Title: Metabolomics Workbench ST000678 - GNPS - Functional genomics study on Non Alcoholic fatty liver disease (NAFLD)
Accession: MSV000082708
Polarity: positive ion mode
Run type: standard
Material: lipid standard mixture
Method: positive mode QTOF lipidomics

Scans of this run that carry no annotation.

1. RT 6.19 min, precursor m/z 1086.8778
184.073 11.4
680.459 3.6
680.483 4.6
680.508 7.0
681.513 3.7
717.591 100.0
718.585 5.6
739.573 65.8
740.567 9.9
740.620 4.0
1066.740 3.3
1086.878 30.2

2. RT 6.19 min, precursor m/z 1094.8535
680.530 0.7
707.043 0.7
736.561 12.5
739.530 1.0
739.562 1.8
739.579 4.2
740.571 0.6
740.600 3.2
879.525 1.9
1094.858 100.0

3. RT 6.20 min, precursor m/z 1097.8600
556.502 8.2
680.487 8.4
680.512 5.7
739.572 100.0
740.561 5.5
740.577 4.0
1097.861 56.9

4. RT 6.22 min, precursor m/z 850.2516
221.084 1.0
223.063 2.4
266.999 2.9
281.051 6.5
297.082 2.7
341.018 7.4
355.069 29.6
371.100 22.6
415.036 1.4
429.088 11.4
445.118 15.4
503.106 4.2
519.136 3.1
577.126 2.2
593.157 0.9
815.212 13.3
850.250 100.0

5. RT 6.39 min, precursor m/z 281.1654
121.027 4.0
123.033 5.7
149.023 66.1
150.025 80.9
151.027 100.0
205.083 5.1
206.091 8.2
207.089 24.3

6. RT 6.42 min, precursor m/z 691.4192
301.141 29.8
413.265 100.0
691.417 29.8

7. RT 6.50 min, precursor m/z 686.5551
113.132 3.0
149.022 29.3
167.033 8.5
185.078 4.0
205.087 7.8
261.151 3.8
279.159 32.6
391.284 100.0
408.307 4.4
413.287 16.2
427.305 5.7
441.320 17.1
523.470 55.7
537.484 12.0
686.553 69.8

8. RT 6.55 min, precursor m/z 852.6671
59.061 1.4
88.114 1.9
102.127 2.1
272.980 3.0
462.339 1.5
579.499 2.2
579.539 39.0
580.537 4.4
620.544 2.3
751.541 3.8
751.582 2.5
764.541 2.5
765.510 1.3
765.540 4.4
789.493 10.3
789.517 2.6
791.504 9.6
792.495 13.2
792.522 6.8
814.521 2.6
817.513 2.6
835.492 2.6
852.662 100.0

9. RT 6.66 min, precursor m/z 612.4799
57.073 1.9
139.039 5.0
183.137 10.0
195.100 11.9
223.096 8.3
251.092 1.8
269.098 2.1
279.159 5.8
465.393 6.8
493.399 1.7
500.238 6.2
521.373 3.5
549.448 42.8
549.495 1.6
556.305 2.2
567.437 6.5
567.461 3.0
567.478 2.1
595.451 2.0
595.475 5.4
612.482 100.0

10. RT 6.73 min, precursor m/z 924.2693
221.085 0.9
223.063 1.7
266.999 2.2
281.050 5.3
297.082 1.8
341.018 7.1
355.070 22.5
371.101 23.3
415.036 1.0
429.089 19.8
445.120 14.5
503.108 3.2
519.138 3.1
577.127 0.9
651.144 1.3
873.201 0.8
889.232 14.7
924.270 100.0

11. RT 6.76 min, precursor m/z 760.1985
207.033 1.8
223.062 4.3
267.000 4.7
281.048 5.0
297.083 3.8
341.019 5.6
355.071 30.8
371.098 39.7
429.090 12.0
445.116 10.9
760.197 100.0

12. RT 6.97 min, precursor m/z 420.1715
71.087 17.6
88.109 3.3
127.087 7.8
127.149 19.6
149.023 8.5
150.025 12.8
252.987 11.1
256.943 16.7
281.013 17.5
284.976 17.6
297.007 24.0
313.010 100.0
319.145 6.2
325.045 73.7
343.048 35.4
355.084 26.2
420.168 35.6

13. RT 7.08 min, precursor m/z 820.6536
184.073 10.2
762.597 100.0
820.651 22.2

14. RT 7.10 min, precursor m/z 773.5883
184.074 10.8
579.536 4.4
601.504 3.9
725.483 3.1
725.504 4.0
725.540 3.3
762.596 100.0
773.592 16.3

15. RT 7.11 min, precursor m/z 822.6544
184.072 6.4
763.589 10.7
763.630 5.2
764.600 100.0
822.652 29.5

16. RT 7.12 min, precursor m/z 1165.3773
601.522 4.8
725.499 10.8
784.578 98.2
785.599 5.7
1165.375 100.0

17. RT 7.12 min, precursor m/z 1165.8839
579.542 3.0
601.536 3.4
725.495 4.4
725.517 3.1
784.575 74.7
785.580 38.5
1165.875 100.0

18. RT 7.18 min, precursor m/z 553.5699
252.268 3.1
253.271 3.4
264.269 35.3
265.272 38.1
282.279 4.9
283.282 5.5
505.516 3.6
517.517 13.1
535.527 100.0

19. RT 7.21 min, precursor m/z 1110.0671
558.543 65.4
742.535 11.6
1110.067 100.0

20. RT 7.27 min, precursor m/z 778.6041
579.535 41.0
720.552 26.2
778.604 100.0

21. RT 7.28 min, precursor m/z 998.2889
221.086 0.6
223.065 1.0
266.999 1.5
281.053 3.8
297.085 0.9
341.019 4.3
355.071 13.2
371.102 15.1
415.039 0.8
429.091 11.0
445.120 9.2
503.107 6.5
519.141 2.0
741.186 0.6
963.252 10.0
998.289 100.0

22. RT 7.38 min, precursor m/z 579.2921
301.140 100.0
579.289 18.7

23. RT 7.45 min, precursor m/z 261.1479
88.117 4.3
98.974 100.0
99.975 13.7
140.001 74.3
140.986 5.4
141.009 43.4
158.995 40.3
159.031 11.5
159.999 57.8
160.032 40.5
244.109 28.6

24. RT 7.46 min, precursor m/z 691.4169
301.141 30.3
413.266 100.0
691.419 38.1

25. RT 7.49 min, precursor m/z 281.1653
149.023 54.8
150.026 89.9
151.028 100.0
205.085 7.8
206.090 10.6
207.090 23.3
281.165 32.8

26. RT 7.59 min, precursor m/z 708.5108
439.201 2.3
495.262 12.7
551.327 15.0
607.387 27.3
663.449 58.4
708.508 100.0

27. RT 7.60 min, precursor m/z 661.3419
551.342 100.0

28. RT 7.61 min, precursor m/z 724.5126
496.272 4.5
551.325 3.0
552.332 9.3
607.387 3.7
608.391 20.9
663.449 12.3
664.455 100.0
724.513 29.3

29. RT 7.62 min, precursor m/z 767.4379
102.128 7.5
103.132 5.1
582.535 3.8
582.557 3.1
663.449 3.3
664.463 6.5
665.445 5.7
666.445 4.1
685.431 100.0
726.368 4.1
767.443 67.0

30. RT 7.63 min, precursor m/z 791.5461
87.057 7.4
129.103 40.4
184.073 95.4
185.076 11.2
685.433 11.1
791.543 100.0

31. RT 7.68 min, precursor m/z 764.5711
101.108 0.8
102.128 11.5
579.534 24.8
607.391 1.2
663.452 4.4
764.570 100.0

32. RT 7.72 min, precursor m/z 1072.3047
221.091 0.5
267.002 1.5
281.051 3.4
297.077 1.3
341.020 3.4
355.069 10.5
371.102 10.9
415.038 0.9
429.089 7.4
445.120 7.6
503.104 3.5
519.135 1.9
577.122 1.4
593.155 0.8
1021.255 0.6
1037.272 10.4
1072.306 100.0

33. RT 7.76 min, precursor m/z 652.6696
88.114 9.0
133.087 2.9
261.114 4.0
301.144 5.6
565.558 3.4
565.577 1.7
652.672 100.0

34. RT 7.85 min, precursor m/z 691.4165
301.141 27.7
413.262 100.0
691.415 34.5

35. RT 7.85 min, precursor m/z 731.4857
69.047 10.9
495.271 2.9
663.479 3.7
731.480 100.0

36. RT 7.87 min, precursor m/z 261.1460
71.956 4.6
98.975 100.0
99.978 64.6
140.000 12.7
141.007 25.6
159.031 6.8
159.996 63.6
160.037 35.2

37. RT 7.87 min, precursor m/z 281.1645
121.029 3.0
122.032 3.2
149.024 58.9
150.026 74.9
151.028 100.0
205.087 6.1
206.088 11.9
207.092 20.9
281.163 33.2

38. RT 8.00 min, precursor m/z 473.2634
59.063 11.8
123.041 0.6
195.061 1.4
221.043 0.8
266.974 0.8
298.881 1.2
301.151 5.0
368.914 1.3
413.264 14.6
413.283 4.6
414.286 2.2
415.260 2.2
428.984 2.6
436.836 1.4
454.915 1.1
473.264 100.0

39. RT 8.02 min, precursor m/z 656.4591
252.986 6.0
281.015 14.7
297.012 3.1
309.045 63.2
325.042 5.3
337.076 9.6
351.125 4.7
549.291 14.5
579.338 20.3
591.374 100.0
609.385 6.3
621.418 45.0
638.462 3.1
639.432 23.8
656.458 83.1

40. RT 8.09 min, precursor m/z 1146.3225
221.084 0.6
266.998 1.1
281.050 2.6
297.084 0.7
341.017 3.1
355.069 11.2
371.101 10.6
415.034 0.6
429.088 9.9
445.120 7.9
503.105 3.2
519.139 1.5
577.119 1.0
651.144 0.6
1095.240 0.5
1111.286 10.9
1146.327 100.0

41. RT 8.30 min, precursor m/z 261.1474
98.976 100.0
99.976 26.7
140.001 69.3
158.997 51.3
159.038 16.0
159.998 38.6
160.037 19.3
200.021 16.2
201.018 5.4
201.066 27.1

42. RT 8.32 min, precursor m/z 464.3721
74.098 100.0
88.111 8.2
149.039 6.4
447.126 23.9

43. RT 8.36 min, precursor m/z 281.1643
121.030 3.9
122.031 3.3
149.023 58.0
150.026 81.1
151.028 100.0
205.087 6.4
206.088 10.9
207.092 23.4
281.164 33.0

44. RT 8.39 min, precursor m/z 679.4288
455.165 3.1
455.183 9.5
511.241 81.4
567.303 36.5
581.545 7.5
623.362 31.1
623.386 10.3
661.446 4.5
662.467 7.6
663.447 5.6
677.253 3.3
679.439 100.0

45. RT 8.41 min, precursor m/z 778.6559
193.018 5.8
221.047 14.5
237.041 5.8
473.323 21.2
491.336 4.6
701.563 7.3
718.445 3.2
718.494 5.1
725.601 5.5
725.626 5.1
731.579 4.6
743.618 100.0
760.651 4.7
761.638 15.6
778.652 86.3

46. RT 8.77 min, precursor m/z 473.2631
59.062 13.7
88.113 0.9
273.167 0.9
275.160 0.7
301.139 2.4
303.144 1.0
368.922 2.1
369.017 1.1
378.926 0.8
388.245 1.1
412.933 1.9
412.995 1.2
413.044 1.2
413.262 23.3
414.272 1.9
428.999 0.9
473.262 100.0

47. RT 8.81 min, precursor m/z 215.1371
69.961 3.0
86.065 3.4
89.031 3.4
89.039 7.8
102.126 3.1
113.951 90.7
114.052 4.4
114.088 4.4
114.955 3.3
123.076 4.6
131.081 17.2
131.960 10.4
131.968 4.2
138.099 4.9
154.975 100.0
155.114 6.8
156.010 10.4
173.089 16.4
173.128 33.4
173.989 5.5
174.001 4.1
174.013 9.6
180.068 5.6
198.062 11.7
198.133 25.2

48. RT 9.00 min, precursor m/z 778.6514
193.015 3.8
221.046 15.9
237.041 3.1
461.300 8.6
473.326 23.5
579.538 3.1
701.577 3.2
710.384 12.8
725.610 10.3
725.650 3.7
731.575 3.2
743.623 100.0
761.634 12.8
778.656 93.4

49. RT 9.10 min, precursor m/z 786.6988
88.112 8.0
207.995 20.3
579.535 25.9
601.490 2.7
601.525 3.6
620.722 3.1
699.497 13.4
786.694 100.0

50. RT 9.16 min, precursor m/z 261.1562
98.975 100.0
99.979 15.7
140.002 37.8
140.963 5.0
141.004 28.6
141.044 5.0
142.017 5.6
142.034 7.5
158.997 37.6
159.026 5.3
159.037 20.5
159.906 11.9
159.997 25.8
160.034 15.9
177.076 9.1
200.028 5.9
200.059 17.8
200.959 5.9
201.065 31.2
219.092 13.9
220.022 9.3
220.054 7.8
224.906 4.7
226.148 7.9
226.180 4.7
242.970 11.4
244.115 6.5
244.156 7.4

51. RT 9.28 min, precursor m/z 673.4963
358.340 10.3
638.614 100.0
639.596 4.4
639.636 3.9
640.618 4.8
664.666 4.4
